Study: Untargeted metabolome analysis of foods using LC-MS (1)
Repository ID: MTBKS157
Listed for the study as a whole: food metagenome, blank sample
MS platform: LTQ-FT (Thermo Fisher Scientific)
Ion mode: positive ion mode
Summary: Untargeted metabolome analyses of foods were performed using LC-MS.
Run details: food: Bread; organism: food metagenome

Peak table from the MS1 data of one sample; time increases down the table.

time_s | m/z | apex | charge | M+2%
624 | 342.140 | 8.9e4 | - | -
624 | 912.286 | 7.6e4 | - | -
635 | 1096.327 | 9.8e4 | - | -
635 | 1038.304 | 8.3e4 | 2 | -
635 | 364.120 | 2.8e4 | - | -
640 | 934.278 | 1.0e5 | - | -
640 | 991.781 | 5.8e4 | - | -
640 | 1059.761 | 5.8e4 | - | -
640 | 1127.233 | 5.6e4 | - | -
640 | 678.900 | 4.6e4 | - | -
640 | 734.976 | 4.5e4 | - | -
640 | 882.862 | 2.9e4 | - | -
640 | 271.188 | 2.9e4 | - | -
645 | 1046.219 | 9.6e4 | 2 | -
645 | 978.242 | 7.0e4 | 2 | -
645 | 968.265 | 6.8e4 | - | -
645 | 957.276 | 6.8e4 | 2 | -
645 | 1025.260 | 6.7e4 | - | -
645 | 944.244 | 6.6e4 | - | -
645 | 853.249 | 5.4e4 | - | -
645 | 945.263 | 2.2e4 | - | -
649 | 1148.207 | 8.2e4 | - | -
649 | 636.879 | 5.6e4 | - | -
649 | 1017.298 | 5.5e4 | - | -
649 | 614.737 | 5.5e4 | - | -
649 | 1125.870 | 3.0e4 | - | -
653 | 999.188 | 1.0e5 | - | -
653 | 931.198 | 9.8e4 | - | -
653 | 965.193 | 9.3e4 | - | -
653 | 424.954 | 5.7e4 | - | -
653 | 711.346 | 4.8e4 | - | -
653 | 1250.687 | 4.2e4 | - | -
658 | 703.364 | 1.1e5 | - | -
658 | 975.316 | 1.1e5 | 2 | -
658 | 986.150 | 1.0e5 | - | -
658 | 1337.422 | 9.7e4 | - | -
658 | 669.370 | 9.4e4 | 2 | -
658 | 1043.297 | 8.8e4 | 2 | -
658 | 1135.159 | 8.7e4 | - | -
658 | 1145.275 | 5.5e4 | - | -
658 | 850.173 | 5.5e4 | - | -
658 | 1051.296 | 5.3e4 | - | -
658 | 881.318 | 5.0e4 | - | -
658 | 949.299 | 4.3e4 | - | -
658 | 846.061 | 3.2e4 | - | -
658 | 562.509 | 2.9e4 | - | -
662 | 1194.759 | 1.1e5 | - | -
662 | 310.912 | 1.0e5 | - | -
662 | 1243.360 | 1.0e5 | - | -
662 | 1212.769 | 1.0e5 | - | -
662 | 642.863 | 9.4e4 | - | -
662 | 635.378 | 9.0e4 | - | -
662 | 1382.754 | 8.4e4 | - | -
662 | 608.868 | 7.9e4 | - | -
662 | 745.349 | 6.4e4 | - | -
662 | 532.896 | 6.1e4 | - | -
662 | 915.311 | 5.5e4 | - | -
666 | 242.925 | 8.3e4 | - | -
666 | 562.070 | 5.2e4 | - | -
670 | 199.991 | 9.4e4 | - | -
670 | 158.964 | 9.2e4 | - | -
670 | 561.196 | 6.1e4 | - | -
677 | 750.199 | 9.6e4 | - | -
677 | 562.951 | 9.3e4 | - | -
677 | 560.318 | 7.2e4 | - | -
677 | 847.066 | 6.2e4 | - | -
682 | 962.235 | 9.2e4 | - | -
682 | 517.715 | 8.5e4 | - | -
682 | 1122.354 | 7.6e4 | - | -
682 | 967.418 | 7.5e4 | - | -
682 | 959.677 | 7.2e4 | - | -
682 | 1380.997 | 6.5e4 | - | -
682 | 748.639 | 6.0e4 | - | -
682 | 518.458 | 4.4e4 | - | -
686 | 612.644 | 9.5e4 | - | -
686 | 433.092 | 8.4e4 | - | -
690 | 516.971 | 7.8e4 | - | -
700 | 973.321 | 8.6e4 | - | -
700 | 685.459 | 3.1e4 | - | -
700 | 685.635 | 2.2e4 | - | -
703 | 652.228 | 8.7e4 | - | -
703 | 402.158 | 3.5e4 | - | -
703 | 613.689 | 2.9e4 | - | -
705 | 344.126 | 1.0e5 | - | -
705 | 1369.496 | 4.2e4 | - | -
705 | 1279.453 | 3.5e4 | - | -
705 | 685.501 | 2.7e4 | - | -
707 | 945.269 | 6.0e4 | - | -
707 | 1027.356 | 6.0e4 | - | -
709 | 603.153 | 7.4e4 | - | -
709 | 279.047 | 5.9e4 | - | -
709 | 667.096 | 2.0e4 | - | -
712 | 507.189 | 6.4e4 | - | -
715 | 383.116 | 6.5e4 | - | -
715 | 765.203 | 5.9e4 | - | -
715 | 1153.391 | 5.9e4 | - | -
715 | 244.078 | 5.4e4 | - | -
715 | 610.568 | 3.2e4 | - | -
715 | 361.135 | 3.1e4 | - | -
719 | 342.139 | 1.1e5 | - | -
719 | 204.086 | 9.6e4 | - | -
719 | 525.122 | 7.7e4 | - | -
719 | 271.081 | 7.6e4 | - | -
719 | 614.736 | 5.8e4 | - | -
719 | 363.068 | 5.7e4 | - | -
719 | 967.407 | 5.6e4 | - | -
719 | 385.170 | 4.8e4 | - | -
719 | 747.091 | 4.5e4 | - | -
719 | 519.209 | 4.3e4 | - | -
719 | 562.070 | 3.9e4 | - | -
719 | 469.154 | 3.2e4 | - | -
722 | 384.149 | 8.3e4 | - | -
722 | 504.189 | 7.3e4 | - | -
722 | 705.183 | 6.8e4 | - | -
722 | 964.817 | 6.0e4 | - | -
722 | 255.107 | 4.8e4 | - | -
722 | 1127.620 | 3.1e4 | - | -
722 | 325.034 | 1.8e4 | - | -
725 | 741.263 | 9.4e4 | - | -
725 | 759.275 | 8.9e4 | - | -
725 | 482.184 | 8.7e4 | - | -
725 | 1175.367 | 8.3e4 | 1 | -
725 | 417.160 | 5.0e4 | - | -
725 | 813.272 | 3.6e4 | - | -
725 | 631.208 | 2.8e4 | - | -
725 | 846.301 | 2.8e4 | - | -
728 | 509.208 | 7.3e4 | - | -
728 | 674.479 | 3.0e4 | - | -
730 | 522.201 | 8.3e4 | - | -
730 | 684.255 | 5.5e4 | - | -
730 | 763.247 | 4.2e4 | - | -
730 | 666.235 | 3.1e4 | - | -
730 | 706.187 | 2.3e4 | - | -
733 | 607.209 | 4.7e4 | - | -
733 | 748.640 | 4.0e4 | - | -
733 | 867.233 | 2.9e4 | - | -
735 | 491.306 | 5.5e4 | - | -
735 | 352.244 | 5.1e4 | - | -
735 | 279.191 | 4.6e4 | - | -
735 | 374.225 | 4.2e4 | - | -
735 | 864.307 | 3.1e4 | - | -
735 | 1047.296 | 2.1e4 | - | -
738 | 781.255 | 1.0e5 | - | -
738 | 439.142 | 9.8e4 | - | -
738 | 943.311 | 6.1e4 | - | -
738 | 414.045 | 2.9e4 | - | -
738 | 325.041 | 1.6e4 | - | -
745 | 932.307 | 7.8e4 | - | -
745 | 293.063 | 5.3e4 | - | -
745 | 272.133 | 4.1e4 | - | -
745 | 635.179 | 1.8e4 | - | -
749 | 547.185 | 1.0e5 | - | -
749 | 586.191 | 7.3e4 | 1 | -
749 | 889.302 | 7.3e4 | - | -
749 | 823.267 | 6.4e4 | - | -
749 | 1051.361 | 3.4e4 | - | -
749 | 927.270 | 2.3e4 | - | -
749 | 872.284 | 2.2e4 | - | -
749 | 385.091 | 2.2e4 | - | -
754 | 460.145 | 7.9e4 | - | -
754 | 529.175 | 7.9e4 | - | -
754 | 601.194 | 7.6e4 | 1 | -
754 | 349.112 | 3.4e4 | - | -
754 | 576.098 | 1.8e4 | - | -
758 | 176.092 | 4.2e4 | - | -
758 | 893.273 | 4.2e4 | - | -
758 | 1235.387 | 2.7e4 | - | -
758 | 565.216 | 2.6e4 | - | -
758 | 298.061 | 9.1e3 | - | -
761 | 446.152 | 1.1e5 | - | -
761 | 399.198 | 7.9e4 | - | -
761 | 807.215 | 4.7e4 | - | -
761 | 511.164 | 4.5e4 | - | -
761 | 290.123 | 3.3e4 | - | -
761 | 348.097 | 2.0e4 | - | -
765 | 770.255 | 8.7e4 | - | -
765 | 835.247 | 7.4e4 | - | -
765 | 504.180 | 2.8e4 | - | -
765 | 168.042 | 1.6e4 | - | -
765 | 747.077 | 1.5e4 | - | -
768 | 585.142 | 8.6e4 | - | -
768 | 701.210 | 7.9e4 | - | -
768 | 469.131 | 7.9e4 | - | -
768 | 393.137 | 5.8e4 | - | -
768 | 631.184 | 3.9e4 | - | -
768 | 793.241 | 2.0e4 | - | -
768 | 247.079 | 1.5e4 | - | -
768 | 307.078 | 1.4e4 | - | -
768 | 867.228 | 1.2e4 | - | -
768 | 163.060 | 9.9e3 | - | -
773 | 1019.367 | 7.5e4 | - | -
773 | 258.109 | 5.4e4 | - | -
773 | 1041.350 | 2.4e4 | - | -
773 | 379.121 | 1.7e4 | - | -
778 | 833.250 | 7.1e4 | - | -
778 | 442.191 | 3.7e4 | - | -
782 | 263.171 | 4.3e4 | - | -
787 | 879.295 | 9.3e4 | - | -
787 | 247.176 | 4.8e4 | - | -
787 | 1175.358 | 8.4e3 | - | -
